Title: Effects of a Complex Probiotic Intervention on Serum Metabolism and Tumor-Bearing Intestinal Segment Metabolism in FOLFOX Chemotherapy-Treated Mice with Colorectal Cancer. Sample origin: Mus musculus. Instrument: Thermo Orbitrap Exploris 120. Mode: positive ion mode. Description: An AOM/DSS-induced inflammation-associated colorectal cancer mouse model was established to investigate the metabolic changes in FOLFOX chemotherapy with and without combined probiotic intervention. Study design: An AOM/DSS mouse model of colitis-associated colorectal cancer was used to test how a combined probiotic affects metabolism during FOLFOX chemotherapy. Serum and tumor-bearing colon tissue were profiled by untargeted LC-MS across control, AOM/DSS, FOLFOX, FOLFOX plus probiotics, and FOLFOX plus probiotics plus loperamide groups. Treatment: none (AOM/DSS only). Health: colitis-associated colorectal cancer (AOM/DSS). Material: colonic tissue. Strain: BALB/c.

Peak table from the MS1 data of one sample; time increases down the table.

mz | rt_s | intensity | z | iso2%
241.129 | 236 | 5.6e5 | - | -
242.042 | 236 | 3.2e5 | - | -
325.999 | 236 | 3.0e5 | - | -
205.118 | 236 | 2.3e5 | - | -
290.207 | 236 | 2.0e5 | - | -
173.021 | 236 | 1.9e5 | - | -
165.066 | 236 | 1.8e5 | - | -
341.973 | 236 | 1.5e5 | - | -
343.234 | 236 | 1.4e5 | - | -
519.099 | 236 | 1.2e5 | - | -
381.213 | 236 | 1.2e5 | - | -
112.062 | 236 | 1.2e5 | - | -
221.077 | 236 | 1.2e5 | - | -
563.064 | 236 | 1.1e5 | - | -
156.113 | 236 | 1.1e5 | - | -
175.129 | 236 | 1.1e5 | - | -
285.119 | 237 | 1.6e6 | 1 | -
401.061 | 237 | 1.4e6 | - | -
355.092 | 237 | 1.2e6 | - | -
249.119 | 237 | 9.6e5 | - | -
423.043 | 237 | 6.4e5 | - | -
377.074 | 237 | 4.7e5 | - | -
231.109 | 237 | 3.9e5 | - | -
228.027 | 237 | 3.4e5 | - | -
300.155 | 237 | 3.3e5 | - | -
210.133 | 237 | 3.1e5 | - | -
250.008 | 237 | 2.6e5 | - | -
343.209 | 237 | 1.6e5 | - | -
399.056 | 237 | 1.5e5 | - | -
447.220 | 237 | 1.5e5 | - | -
286.139 | 237 | 1.2e5 | - | -
346.047 | 237 | 1.1e5 | - | -
347.204 | 237 | 9.7e4 | - | -
290.001 | 237 | 9.3e4 | - | -
345.084 | 238 | 1.3e6 | 1 | -
430.704 | 238 | 6.6e5 | 2 | -
303.177 | 238 | 3.8e5 | - | -
367.066 | 238 | 3.7e5 | - | -
302.135 | 238 | 2.2e5 | - | -
389.048 | 238 | 1.8e5 | - | -
247.103 | 238 | 1.8e5 | - | -
383.040 | 238 | 1.2e5 | - | -
308.072 | 238 | 1.1e5 | - | -
344.052 | 238 | 1.0e5 | - | -
331.111 | 238 | 9.3e4 | - | -
303.130 | 238 | 3.1e5 | - | -
271.103 | 238 | 3.1e5 | - | -
361.058 | 238 | 3.0e5 | - | -
262.176 | 238 | 2.9e5 | - | -
189.160 | 238 | 1.9e5 | - | -
262.980 | 238 | 1.3e5 | - | -
309.013 | 238 | 1.2e5 | - | -
180.978 | 238 | 1.2e5 | - | -
89.071 | 238 | 1.0e5 | - | -
156.948 | 238 | 1.0e5 | - | -
182.078 | 238 | 1.0e5 | - | -
369.034 | 238 | 9.8e4 | - | -
177.033 | 239 | 1.2e6 | 1 | -
323.102 | 239 | 3.1e5 | - | -
284.085 | 239 | 2.6e5 | - | -
367.198 | 239 | 2.5e5 | 1 | -
266.160 | 239 | 1.6e5 | - | -
374.203 | 239 | 1.5e5 | - | -
245.124 | 239 | 1.5e5 | - | -
227.064 | 239 | 9.9e4 | - | -
205.082 | 240 | 1.1e6 | 1 | -
231.097 | 240 | 1.1e6 | 1 | -
229.118 | 240 | 8.5e5 | - | -
274.103 | 240 | 5.6e5 | - | -
288.065 | 240 | 2.9e5 | - | -
244.093 | 240 | 2.4e5 | - | -
401.984 | 240 | 2.0e5 | - | -
188.055 | 240 | 1.0e5 | - | -
248.087 | 240 | 9.4e4 | - | -
465.034 | 240 | 9.2e4 | - | -
142.938 | 241 | 1.8e6 | - | -
262.888 | 241 | 1.3e6 | - | -
278.862 | 241 | 9.8e5 | - | -
158.912 | 241 | 7.9e5 | - | -
128.070 | 241 | 5.6e5 | - | -
242.079 | 241 | 4.8e5 | - | -
322.070 | 241 | 4.1e5 | - | -
202.997 | 241 | 3.8e5 | - | -
218.974 | 241 | 3.3e5 | - | -
382.837 | 241 | 3.2e5 | - | -
136.061 | 241 | 2.9e5 | - | -
294.836 | 241 | 2.9e5 | - | -
336.087 | 241 | 2.7e5 | - | -
249.108 | 241 | 2.0e5 | - | -
240.906 | 241 | 1.9e5 | - | -
174.886 | 241 | 1.6e5 | - | -
297.897 | 241 | 1.6e5 | - | -
414.786 | 241 | 1.5e5 | - | -
280.858 | 241 | 1.4e5 | - | -
281.920 | 241 | 1.3e5 | - | -
304.060 | 241 | 1.2e5 | - | -
89.034 | 241 | 1.1e5 | - | -
230.175 | 241 | 9.1e4 | - | -
235.092 | 241 | 1.3e6 | 1 | -
293.098 | 241 | 8.8e5 | - | -
